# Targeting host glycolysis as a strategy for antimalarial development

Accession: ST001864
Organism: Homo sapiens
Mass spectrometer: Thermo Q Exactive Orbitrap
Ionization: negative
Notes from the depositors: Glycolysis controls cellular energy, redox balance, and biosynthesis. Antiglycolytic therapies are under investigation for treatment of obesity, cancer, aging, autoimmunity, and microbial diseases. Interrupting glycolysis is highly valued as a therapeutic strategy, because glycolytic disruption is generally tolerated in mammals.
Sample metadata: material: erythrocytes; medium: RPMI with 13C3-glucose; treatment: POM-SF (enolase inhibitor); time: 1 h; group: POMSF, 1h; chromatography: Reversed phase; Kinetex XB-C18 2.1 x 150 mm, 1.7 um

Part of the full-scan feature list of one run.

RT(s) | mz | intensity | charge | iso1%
73 | 444.912 | 2.5e5 | - | -
73 | 204.019 | 2.4e5 | - | -
73 | 286.772 | 2.3e5 | - | -
73 | 228.064 | 2.3e5 | - | -
73 | 420.250 | 2.1e5 | - | -
73 | 442.915 | 2.0e5 | - | -
73 | 502.871 | 1.8e5 | - | -
73 | 386.953 | 1.8e5 | - | -
73 | 357.050 | 1.7e5 | - | -
73 | 410.967 | 1.6e5 | - | -
73 | 430.935 | 1.5e5 | - | -
73 | 224.818 | 1.4e5 | - | -
73 | 298.751 | 1.4e5 | - | -
73 | 136.039 | 1.4e5 | - | -
73 | 134.046 | 1.4e5 | - | -
73 | 500.873 | 1.4e5 | - | -
73 | 285.083 | 1.4e5 | - | -
73 | 119.945 | 1.3e5 | - | -
73 | 104.034 | 1.3e5 | - | -
73 | 372.976 | 1.2e5 | - | -
73 | 242.790 | 1.2e5 | - | -
73 | 560.829 | 1.2e5 | - | -
73 | 488.893 | 1.0e5 | - | -
73 | 165.836 | 1.0e5 | - | -
73 | 446.909 | 9.5e4 | - | -
73 | 240.793 | 9.1e4 | - | -
73 | 228.813 | 8.3e4 | - | -
73 | 154.879 | 8.1e4 | - | -
73 | 182.833 | 7.2e4 | - | -
73 | 222.120 | 6.9e4 | - | -
73 | 314.726 | 6.9e4 | - | -
73 | 304.743 | 6.0e4 | - | -
73 | 207.050 | 6.0e4 | - | -
73 | 165.039 | 5.6e4 | - | -
74 | 221.121 | 2.0e6 | 1 | 9
74 | 239.077 | 1.2e6 | 1 | 4
74 | 96.920 | 7.0e5 | - | -
74 | 374.244 | 6.9e5 | 1 | 24
74 | 434.265 | 4.3e5 | 1 | 21
74 | 353.049 | 3.2e5 | - | -
74 | 299.098 | 2.5e5 | - | -
74 | 207.105 | 2.2e5 | - | -
74 | 282.777 | 2.1e5 | - | -
74 | 268.801 | 1.9e5 | - | -
74 | 302.746 | 1.8e5 | - | -
74 | 412.964 | 1.8e5 | - | -
74 | 134.893 | 1.8e5 | - | -
74 | 170.901 | 1.5e5 | - | -
74 | 266.803 | 1.4e5 | - | -
74 | 210.842 | 1.4e5 | - | -
74 | 270.798 | 1.4e5 | - | -
74 | 162.964 | 1.3e5 | - | -
74 | 208.844 | 1.3e5 | - | -
74 | 484.899 | 1.1e5 | - | -
74 | 164.956 | 1.1e5 | - | -
74 | 316.722 | 1.0e5 | - | -
74 | 430.982 | 9.7e4 | - | -
74 | 258.892 | 9.2e4 | - | -
74 | 288.769 | 8.8e4 | - | -
74 | 318.720 | 8.8e4 | - | -
74 | 322.955 | 8.4e4 | - | -
74 | 168.988 | 8.2e4 | - | -
74 | 162.055 | 7.5e4 | - | -
74 | 212.886 | 7.5e4 | - | -
74 | 184.831 | 7.0e4 | - | -
74 | 240.076 | 6.7e4 | - | -
74 | 452.888 | 6.7e4 | - | -
74 | 190.904 | 5.8e4 | - | -
74 | 316.851 | 4.9e4 | - | -
74 | 342.733 | 4.6e4 | - | -
74 | 290.861 | 4.4e4 | - | -
74 | 154.927 | 4.1e5 | - | -
74 | 164.070 | 2.4e5 | - | -
74 | 154.932 | 1.5e5 | - | -
74 | 141.010 | 1.3e5 | - | -
74 | 158.938 | 1.1e5 | - | -
74 | 308.819 | 9.2e4 | - | -
74 | 231.062 | 9.0e4 | - | -
74 | 415.009 | 7.8e4 | - | -
74 | 306.822 | 6.8e4 | - | -
74 | 232.889 | 6.8e4 | - | -
74 | 260.889 | 5.8e4 | - | -
74 | 234.868 | 5.8e4 | - | -
74 | 62.020 | 5.6e4 | - | -
74 | 316.890 | 4.5e4 | - | -
74 | 252.839 | 4.4e4 | - | -
75 | 96.968 | 3.2e6 | - | -
75 | 115.919 | 1.1e6 | - | -
75 | 142.974 | 8.8e5 | - | -
75 | 78.957 | 7.0e5 | - | -
75 | 130.943 | 3.1e5 | - | -
75 | 128.003 | 2.0e5 | - | -
75 | 306.981 | 2.0e5 | - | -
75 | 145.097 | 1.6e5 | - | -
75 | 394.929 | 1.5e5 | - | -
75 | 132.922 | 8.1e4 | - | -
75 | 212.020 | 7.5e4 | - | -
75 | 338.937 | 6.7e4 | - | -
75 | 266.835 | 6.2e4 | - | -
75 | 264.837 | 5.5e4 | - | -
